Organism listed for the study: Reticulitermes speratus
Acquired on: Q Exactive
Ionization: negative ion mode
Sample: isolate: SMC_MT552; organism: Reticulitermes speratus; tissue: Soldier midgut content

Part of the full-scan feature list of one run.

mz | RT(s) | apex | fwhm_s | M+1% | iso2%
436.8146 | 2440 | 7.2e4 | 7 | - | -
225.8969 | 2440 | 5.2e4 | 7 | - | -
350.8580 | 2440 | 4.8e4 | 8 | - | -
356.8301 | 2440 | 4.8e4 | 7 | - | -
307.8559 | 2440 | 4.2e4 | 13 | - | -
432.8564 | 2447 | 4.0e4 | 552 | - | -
808.6218 | 2452 | 7.2e5 | 12 | 56 | 16
876.6090 | 2452 | 7.0e4 | 12 | 47 | 19
892.5833 | 2452 | 6.4e4 | 12 | 65 | -
796.6222 | 2478 | 9.0e4 | 10 | 51 | -
264.9344 | 2478 | 8.5e4 | 708 | - | -
364.8691 | 2481 | 5.0e4 | 634 | - | -
471.8361 | 2495 | 4.0e4 | 441 | - | -
822.6377 | 2497 | 1.8e5 | 11 | 51 | 14
494.8270 | 2529 | 4.1e4 | 459 | - | -
320.8861 | 2562 | 8.3e4 | 10 | - | -
307.8558 | 2562 | 6.5e4 | 8 | - | -
336.8585 | 2562 | 5.8e4 | 10 | - | -
426.8390 | 2562 | 4.7e4 | 288 | - | -
342.8781 | 2563 | 6.2e4 | 406 | - | -
307.8559 | 2596 | 6.2e4 | 7 | - | -
307.8560 | 2616 | 5.5e4 | 11 | - | -
320.8861 | 2616 | 5.4e4 | 17 | - | -
320.8860 | 2655 | 6.7e4 | 11 | - | -
307.8559 | 2655 | 5.8e4 | 13 | - | -
296.8821 | 2663 | 4.0e4 | 736 | - | -
307.8559 | 2669 | 5.8e4 | 8 | - | -
336.8585 | 2671 | 4.2e4 | 7 | - | -
839.5737 | 2706 | 4.7e4 | 16 | 54 | 33
280.9083 | 2722 | 7.8e4 | 714 | - | -
320.8860 | 2724 | 5.0e4 | 8 | - | -
307.8559 | 2724 | 4.4e4 | 8 | - | -
391.0312 | 2757 | 6.1e4 | 931 | - | -
500.7838 | 2787 | 6.5e4 | 12 | - | -
761.5965 | 2795 | 1.1e5 | 10 | 61 | 21
500.7836 | 2803 | 7.5e4 | 9 | - | -
377.9376 | 2870 | 4.4e4 | 397 | 14 | -
336.8585 | 2892 | 7.3e4 | 6 | - | -
336.8587 | 2904 | 4.4e4 | 10 | - | -
336.8584 | 2938 | 4.2e4 | 12 | - | -
336.8584 | 2986 | 7.0e4 | 13 | - | -
336.8585 | 3001 | 6.7e4 | 12 | - | -
409.9555 | 3045 | 5.6e4 | 386 | - | -
489.2827 | 3046 | 4.4e4 | 44 | - | -
336.8584 | 3053 | 1.3e5 | 9 | 14 | 49
419.9844 | 3053 | 1.3e5 | 674 | - | -
320.8859 | 3053 | 4.8e4 | 18 | - | -
349.8666 | 3053 | 4.1e4 | 10 | - | -
451.2911 | 3057 | 7.0e4 | 614 | - | -
307.8557 | 3070 | 3.1e5 | 7 | - | -
336.8585 | 3070 | 3.1e5 | 7 | - | -
482.7884 | 3070 | 1.2e5 | 7 | - | -
349.8668 | 3070 | 7.4e4 | 9 | - | -
350.9104 | 3070 | 5.9e4 | 7 | - | -
335.8617 | 3070 | 5.1e4 | 9 | - | -
340.8353 | 3070 | 4.9e4 | 7 | - | -
453.7861 | 3070 | 4.7e4 | 7 | - | -
326.8297 | 3070 | 4.4e4 | 7 | - | -
334.8635 | 3070 | 4.4e4 | 7 | - | -
386.8409 | 3070 | 4.4e4 | 9 | - | -
375.8427 | 3070 | 4.3e4 | 9 | - | -
305.8607 | 3070 | 4.2e4 | 7 | - | -
404.8458 | 3070 | 4.2e4 | 9 | - | -
349.8668 | 3086 | 5.8e4 | 13 | - | -
482.7884 | 3086 | 5.4e4 | 5 | - | -
350.9104 | 3086 | 4.1e4 | 7 | - | -
307.8558 | 3088 | 2.5e5 | 13 | 4 | -
336.8584 | 3088 | 2.0e5 | 9 | 11 | 41
453.7859 | 3088 | 4.3e4 | 16 | - | -
336.8584 | 3104 | 2.1e5 | 8 | - | -
349.8667 | 3104 | 4.6e4 | 13 | - | -
350.9104 | 3104 | 4.3e4 | 8 | - | -
482.7884 | 3106 | 5.0e4 | 6 | - | -
453.7863 | 3106 | 4.6e4 | 9 | - | -
336.8584 | 3120 | 2.2e5 | 7 | 9 | -
349.8669 | 3120 | 8.2e4 | 7 | 9 | -
482.7887 | 3120 | 6.0e4 | 9 | - | -
350.9102 | 3120 | 5.1e4 | 7 | - | -
453.7862 | 3120 | 4.4e4 | 7 | - | -
336.8584 | 3137 | 2.1e5 | 9 | - | -
335.8615 | 3137 | 5.2e4 | 9 | - | -
350.9104 | 3137 | 4.7e4 | 9 | - | -
482.7883 | 3137 | 4.3e4 | 9 | 44 | 64
336.8584 | 3170 | 2.2e5 | 9 | - | -
482.7882 | 3170 | 6.0e4 | 9 | - | -
335.8616 | 3172 | 4.9e4 | 23 | - | -
342.0518 | 3200 | 4.9e4 | 1032 | - | -
339.1994 | 3232 | 5.6e4 | 490 | - | -
325.1840 | 3252 | 8.3e4 | 632 | - | -
242.1758 | 3278 | 5.0e4 | 572 | - | -
494.7891 | 3284 | 4.9e4 | 96 | - | -
311.1685 | 3300 | 9.9e4 | 712 | - | -
338.8584 | 3300 | 8.6e4 | 412 | - | -
611.7165 | 3300 | 4.0e4 | 8 | - | -
335.8617 | 3319 | 5.0e4 | 89 | - | -
652.3124 | 3323 | 7.1e4 | 15 | - | -
430.9927 | 3353 | 1.1e5 | 1725 | - | -
250.1446 | 3390 | 4.2e4 | 330 | - | -
307.8557 | 3394 | 3.2e5 | 320 | 7 | -
349.8667 | 3394 | 7.7e4 | 17 | - | -
453.7861 | 3394 | 4.5e4 | 21 | - | -
441.9301 | 3394 | 4.2e4 | 27 | - | -
498.7831 | 3396 | 4.0e5 | 358 | - | -
631.8516 | 3427 | 4.7e4 | 59 | - | -
360.9755 | 3427 | 4.2e4 | 118 | - | -
309.8560 | 3429 | 8.0e4 | 243 | - | -
582.7447 | 3442 | 5.9e4 | 93 | - | -
313.9681 | 3444 | 2.2e5 | 429 | - | -
508.2066 | 3444 | 1.3e5 | 16 | - | -
315.9645 | 3444 | 9.1e4 | 232 | - | -
615.7104 | 3444 | 9.0e4 | 150 | 26 | -
494.0491 | 3444 | 7.5e4 | 140 | - | -
483.9785 | 3444 | 5.7e4 | 144 | - | -
297.1526 | 3444 | 5.1e4 | 51 | - | -
520.2148 | 3444 | 5.1e4 | 28 | - | -
532.2875 | 3444 | 5.0e4 | 27 | - | -
465.7859 | 3444 | 4.6e4 | 132 | - | -
510.2040 | 3444 | 4.5e4 | 55 | - | -
298.9398 | 3444 | 4.3e4 | 156 | - | -
232.9311 | 3444 | 4.2e4 | 44 | - | -
556.8392 | 3449 | 4.7e4 | 130 | - | -
362.8750 | 3451 | 4.5e4 | 18 | - | -
299.0018 | 3455 | 2.0e5 | 761 | - | -
497.7865 | 3464 | 6.3e4 | 230 | - | -
660.7080 | 3466 | 2.9e5 | 247 | 23 | 9
658.7128 | 3466 | 9.9e4 | 214 | 18 | -
233.9301 | 3466 | 7.3e4 | 276 | - | -
463.7670 | 3466 | 4.5e4 | 178 | - | -
483.8321 | 3471 | 8.7e4 | 225 | - | -
366.9050 | 3475 | 1.6e5 | 288 | - | -
386.9922 | 3475 | 6.3e4 | 388 | - | -
524.8844 | 3475 | 6.0e4 | 105 | - | -
524.9789 | 3482 | 5.0e4 | 769 | - | -
515.7858 | 3482 | 4.4e4 | 137 | - | -
572.8871 | 3482 | 4.3e4 | 97 | - | -
617.7117 | 3489 | 4.1e4 | 33 | - | -
384.0541 | 3491 | 3.2e5 | 411 | - | -
348.8588 | 3491 | 1.1e5 | 234 | - | -
363.9553 | 3491 | 7.2e4 | 18 | - | -
501.7850 | 3491 | 5.8e4 | 163 | - | -
455.7862 | 3491 | 5.6e4 | 147 | - | -
317.9262 | 3494 | 7.3e4 | 206 | - | -
453.7860 | 3494 | 4.9e4 | 25 | - | -
331.9784 | 3494 | 4.0e4 | 71 | - | -
374.0251 | 3496 | 7.1e4 | 350 | 20 | 44
559.8363 | 3496 | 6.1e4 | 183 | - | -
537.7672 | 3500 | 8.6e4 | 191 | - | -
453.9632 | 3500 | 4.4e4 | 197 | - | -
420.8403 | 3504 | 6.2e4 | 88 | - | -
231.9311 | 3506 | 3.2e5 | 443 | - | -
250.9816 | 3506 | 1.0e5 | 338 | - | -
641.7937 | 3509 | 4.5e4 | 139 | - | -
315.8925 | 3511 | 7.0e4 | 212 | - | -
306.8589 | 3513 | 5.8e4 | 124 | - | -
281.9498 | 3516 | 2.9e5 | 376 | - | -
553.7413 | 3516 | 1.5e5 | 245 | - | -
452.0024 | 3516 | 8.3e4 | 310 | - | -
505.0799 | 3516 | 6.7e4 | 186 | - | -
509.2090 | 3516 | 5.3e4 | 30 | - | -
352.8532 | 3518 | 4.2e5 | 372 | - | -
387.8744 | 3518 | 4.3e4 | 83 | - | -
440.9235 | 3520 | 1.5e5 | 318 | - | -
271.9212 | 3520 | 1.1e5 | 318 | - | -
350.8577 | 3520 | 8.0e4 | 186 | - | -
586.8540 | 3520 | 4.8e4 | 257 | - | -
499.7853 | 3522 | 7.3e4 | 248 | - | -
299.9602 | 3525 | 4.5e4 | 64 | - | -
305.8604 | 3525 | 4.5e4 | 50 | - | -
361.9702 | 3529 | 1.0e5 | 356 | - | -
463.0329 | 3529 | 5.9e4 | 206 | - | -
236.9292 | 3529 | 4.8e4 | 72 | - | -
303.9391 | 3529 | 4.6e4 | 247 | - | -
511.7911 | 3531 | 9.7e4 | 204 | - | -
474.9823 | 3531 | 9.4e4 | 1817 | - | -
351.9415 | 3531 | 6.2e4 | 77 | - | -
266.9682 | 3534 | 9.3e4 | 344 | - | -
436.8142 | 3534 | 7.9e4 | 154 | - | -
353.8554 | 3534 | 4.7e4 | 118 | - | -
574.8225 | 3538 | 5.1e4 | 112 | - | -
390.8696 | 3540 | 5.7e4 | 109 | - | -
380.9962 | 3543 | 1.2e5 | 1610 | - | -
368.0064 | 3550 | 6.8e4 | 214 | - | -
322.0011 | 3550 | 4.8e4 | 265 | - | -
479.7409 | 3552 | 4.3e4 | 66 | - | -
500.7835 | 3554 | 3.0e5 | 238 | - | -
519.2384 | 3554 | 7.3e4 | 159 | - | -
489.2827 | 3554 | 5.2e4 | 23 | - | -
553.8386 | 3557 | 7.8e4 | 161 | - | -
330.9996 | 3561 | 6.2e4 | 758 | - | -
349.9446 | 3563 | 9.1e4 | 304 | - | -
252.9160 | 3563 | 5.9e4 | 304 | - | -
398.8767 | 3565 | 7.3e4 | 253 | - | -
470.7819 | 3565 | 6.8e4 | 217 | - | -
385.0564 | 3565 | 6.4e4 | 148 | - | -
403.8482 | 3565 | 4.2e4 | 208 | - | -
338.0488 | 3568 | 4.3e4 | 193 | - | -
268.0070 | 3568 | 4.1e4 | 193 | - | -
